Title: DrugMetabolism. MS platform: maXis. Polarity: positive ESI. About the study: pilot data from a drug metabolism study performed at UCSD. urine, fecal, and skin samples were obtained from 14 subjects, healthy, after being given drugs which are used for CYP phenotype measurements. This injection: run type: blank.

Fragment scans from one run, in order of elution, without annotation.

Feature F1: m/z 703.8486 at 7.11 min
87.038	9
99.075	23
101.091	20
108.081	43
115.069	19
117.086	84
137.104	37
157.118	18
166.125	37
175.130	100
176.136	13
195.147	16
204.151	12
215.160	9
224.169	12
233.173	44
283.263	10
291.218	40
349.258	9
365.135	89
366.134	15
425.301	10

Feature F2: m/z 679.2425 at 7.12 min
337.105	48
338.110	10
365.136	100
366.139	28

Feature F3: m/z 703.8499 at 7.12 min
87.039	8
99.075	29
101.092	11
108.081	26
115.071	15
117.086	100
118.088	13
137.102	29
157.122	14
159.134	8
166.126	19
175.130	74
176.132	11
195.145	19
204.155	17
233.175	53
262.192	10
291.216	13
349.260	10
365.136	60
366.143	15
407.299	8

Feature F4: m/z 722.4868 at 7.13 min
99.074	26
117.087	36
137.108	19
166.124	18
175.130	100
176.131	18
213.786	18
233.173	38
262.194	18
267.178	18
271.163	18
283.262	34
291.220	27
409.271	37
416.248	21
438.290	34
525.848	20
551.338	21
555.373	17
583.897	20
607.394	33
663.451	32

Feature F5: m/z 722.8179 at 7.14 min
81.026	43
87.038	31
99.075	31
115.072	43
117.086	77
137.102	61
157.121	43
166.127	39
175.134	100
176.134	34
215.143	36
232.113	48
233.171	99
252.818	37
325.212	36
389.249	32
425.314	35
447.292	36
496.842	33
607.384	41
663.454	71
664.455	39

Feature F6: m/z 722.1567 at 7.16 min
99.076	27
117.087	76
175.130	100
186.124	36
193.775	26
213.783	27
233.164	30
267.179	45
283.261	29
380.243	36
409.264	57
467.311	76
496.325	33
502.311	28
505.339	35
526.350	33
554.381	50
554.875	30
563.381	31
583.404	27
663.450	34
664.453	30

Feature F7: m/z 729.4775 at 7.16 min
117.085	7
166.124	4
175.131	7
186.134	5
204.149	5
233.170	11
235.158	6
309.280	5
453.831	4
563.378	5
621.422	4
679.456	4
725.498	32
725.595	14
725.831	100
726.164	72
726.270	4
726.501	30
726.596	28
726.841	7
727.166	4
727.595	3

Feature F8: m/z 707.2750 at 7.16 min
81.024	10
87.038	12
99.076	24
101.091	16
108.081	33
115.071	21
117.085	100
137.103	29
157.118	27
166.124	24
173.118	10
175.130	70
176.135	13
195.148	25
204.151	14
215.151	14
233.175	49
291.218	11
365.135	80
366.137	21
505.338	13
679.468	10

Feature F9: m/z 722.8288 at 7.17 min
115.071	39
117.089	48
137.105	40
157.120	31
159.133	24
175.129	100
213.121	28
233.176	71
247.828	23
251.812	24
267.180	29
283.264	22
291.221	22
329.680	23
351.220	27
438.785	28
505.337	25
525.851	26
607.395	34
663.453	79
664.464	27
679.465	24

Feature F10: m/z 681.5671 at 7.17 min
117.087	3
337.103	42
338.110	11
365.135	100
366.138	20
367.142	3
681.562	19

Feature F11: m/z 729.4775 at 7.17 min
108.080	5
117.085	10
137.101	5
195.149	4
233.175	13
273.194	7
349.258	12
447.293	6
505.316	5
506.337	7
678.154	4
679.457	9
725.494	19
725.595	26
725.829	100
726.166	99
726.504	43
726.592	21
726.836	17
727.162	6
727.600	7
729.479	8

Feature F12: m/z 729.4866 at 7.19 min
108.081	7
115.072	8
117.084	11
137.105	5
166.126	7
175.129	11
186.120	7
215.147	5
233.170	9
309.275	8
563.369	9
679.468	6
685.436	8
725.493	64
725.594	26
725.831	100
726.165	79
726.496	32
726.593	14
726.836	13
727.165	10
727.590	7

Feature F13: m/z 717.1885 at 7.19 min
81.024	25
117.086	48
186.121	41
233.170	30
244.164	48
247.827	41
267.180	39
273.189	24
283.263	40
305.868	28
306.200	27
380.244	50
389.242	24
409.265	70
438.288	41
439.291	24
467.312	100
496.327	92
505.335	40
506.333	25
525.355	32
679.462	34

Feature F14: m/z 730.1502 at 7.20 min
81.023	13
101.094	18
115.071	15
117.087	18
166.127	22
175.129	11
195.145	11
224.171	13
233.174	17
244.160	11
317.892	14
563.377	15
621.414	22
725.832	21
726.162	34
726.491	100
726.598	32
726.839	47
726.915	14
727.159	14
727.606	24
730.148	23

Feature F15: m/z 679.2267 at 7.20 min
337.103	57
338.107	15
365.135	100
366.136	21

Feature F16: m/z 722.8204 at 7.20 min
99.076	21
115.069	42
117.086	100
137.101	39
157.120	30
159.137	25
166.123	38
174.070	21
175.129	32
176.117	23
233.183	27
261.133	31
283.261	27
305.873	30
389.249	21
415.252	21
505.326	36
525.852	25
551.328	36
554.364	20
663.452	58
664.457	33

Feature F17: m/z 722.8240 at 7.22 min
87.038	31
99.076	54
115.070	35
117.086	87
137.103	24
157.120	37
159.133	24
166.126	55
175.129	100
186.121	19
195.147	39
233.176	65
244.162	29
286.858	33
305.868	22
325.219	22
505.343	20
551.340	25
607.392	21
663.451	41
664.450	34
679.457	21

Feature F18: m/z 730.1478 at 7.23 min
99.075	29
117.088	28
137.101	30
166.120	19
175.130	39
186.117	16
195.144	18
233.170	36
244.162	16
307.097	21
309.291	25
331.223	18
505.315	17
679.457	21
725.831	20
726.160	82
726.500	100
726.582	24
726.825	19
727.158	40
727.590	19
730.148	45

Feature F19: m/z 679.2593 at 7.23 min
283.264	3
337.103	44
338.107	13
365.136	100
366.137	24
367.140	5

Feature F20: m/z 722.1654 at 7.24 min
99.073	38
101.092	34
108.081	28
115.069	33
117.085	100
157.118	58
175.130	86
186.119	29
233.176	39
247.829	45
267.176	48
380.251	47
389.253	31
409.268	61
409.763	48
438.290	65
447.286	43
467.306	48
467.807	49
554.371	29
554.875	29
621.421	29

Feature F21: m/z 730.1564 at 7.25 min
87.036	12
99.076	16
101.088	12
108.083	16
115.071	21
117.087	40
137.103	14
157.119	12
166.122	25
175.124	16
233.173	34
273.190	13
322.234	10
563.379	26
621.421	14
679.463	12
680.484	11
726.163	78
726.496	100
726.594	13
726.829	49
727.164	13

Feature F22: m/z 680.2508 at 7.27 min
337.105	50
338.110	10
365.135	100
366.137	19

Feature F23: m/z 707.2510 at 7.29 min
87.037	30
99.075	22
101.090	26
108.081	51
115.072	29
117.086	100
137.103	37
157.122	17
166.124	28
175.129	85
176.132	16
186.119	11
195.144	20
204.151	18
215.152	10
233.172	44
291.215	17
365.134	82
366.137	20
367.267	9
407.303	9
505.333	10

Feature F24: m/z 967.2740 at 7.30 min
167.054	18
225.043	12
266.997	13
281.051	12
285.009	12
295.101	16
299.059	15
355.069	100
356.076	15
357.071	28
359.027	34
371.097	93
372.102	36
373.101	21
374.076	13
375.076	18
429.089	64
430.080	29
431.090	22
445.123	31
446.126	24
519.144	20

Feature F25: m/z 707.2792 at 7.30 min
99.073	27
101.091	16
108.080	36
115.070	40
117.086	100
137.101	35
157.118	19
166.125	29
175.130	85
176.132	19
195.148	21
195.803	11
215.145	8
233.173	37
289.204	8
291.215	10
349.262	9
365.136	99
366.143	20
389.258	9
483.357	9
679.455	10

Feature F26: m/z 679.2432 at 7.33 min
337.103	39
338.105	9
365.136	100
366.137	24

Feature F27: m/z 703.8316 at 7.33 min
79.059	12
87.038	27
99.075	39
108.081	73
115.070	25
117.086	92
118.092	14
137.103	43
157.120	13
159.136	18
166.125	41
175.131	89
195.148	18
233.173	100
262.190	23
291.214	47
349.256	24
365.135	79
366.139	21
367.268	14
407.298	23
599.429	13

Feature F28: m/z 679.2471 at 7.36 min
243.099	3
283.262	4
337.104	57
338.109	12
339.110	4
365.136	100
366.138	25

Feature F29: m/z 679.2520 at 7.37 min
337.102	35
338.111	9
365.135	100
366.135	28
367.144	3

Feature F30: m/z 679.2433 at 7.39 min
337.103	47
338.109	9
365.136	100
366.141	16
367.144	5

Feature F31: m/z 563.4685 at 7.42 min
137.127	3
175.161	4
191.087	4
209.118	28
237.114	18
263.204	4
281.300	17
282.276	89
283.277	20
293.173	12
299.299	10
300.336	4
309.332	8
310.311	100
311.312	13
327.335	17
337.090	4
337.105	4
339.164	3
496.860	3
507.399	4
563.462	23

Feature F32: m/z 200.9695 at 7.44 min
83.923	6
85.055	5
98.054	6
119.946	9
130.936	9
143.971	17
149.965	9
153.957	43
155.971	6
155.989	15
159.921	7
159.944	27
169.918	8
174.099	10
177.952	19
182.956	12
183.964	6
187.971	10
197.917	10
200.971	100

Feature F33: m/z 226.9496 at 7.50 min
90.971	100
91.971	8
105.030	5
109.072	5
114.950	5
115.955	9
117.974	9
126.102	6
126.968	4
140.993	7
143.959	5
155.981	5
158.961	16
161.968	7
169.102	8
179.966	4
186.114	7
204.966	6
211.118	6
212.131	9

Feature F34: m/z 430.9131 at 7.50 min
90.970	36
158.960	26
159.110	6
217.105	4
226.948	100
227.950	6
228.957	5
237.099	5
244.799	7
291.112	7
294.937	10
311.317	5
362.927	8
362.977	5
372.894	4
428.309	5
429.246	5

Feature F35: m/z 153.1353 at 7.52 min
84.047	4
84.927	7
84.954	7
95.952	6
113.959	4
115.954	5
116.966	6
120.961	7
123.073	4
129.976	5
130.013	17
131.950	10
133.926	3
134.941	5
141.956	4
142.961	7
146.985	4
147.925	9
148.956	7
153.134	100

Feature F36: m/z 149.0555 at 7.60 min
90.944	5
105.027	33
106.030	7
113.963	10
118.939	7
118.967	5
128.016	4
130.003	7
130.959	5
131.974	14
143.998	6
149.056	100

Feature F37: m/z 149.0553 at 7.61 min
105.028	17
106.959	4
107.006	3
113.960	3
124.998	3
125.933	3
128.015	3
131.968	6
137.963	4
141.951	3
146.959	4
149.055	100

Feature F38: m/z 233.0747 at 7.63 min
102.967	8
105.029	13
131.963	7
146.975	4
160.901	5
168.953	4
178.993	6
183.999	6
191.880	6
192.969	4
201.939	5
203.936	4
205.037	4
210.985	6
215.026	10
219.203	7
222.913	11
228.960	12
229.917	5
229.943	4
233.075	100
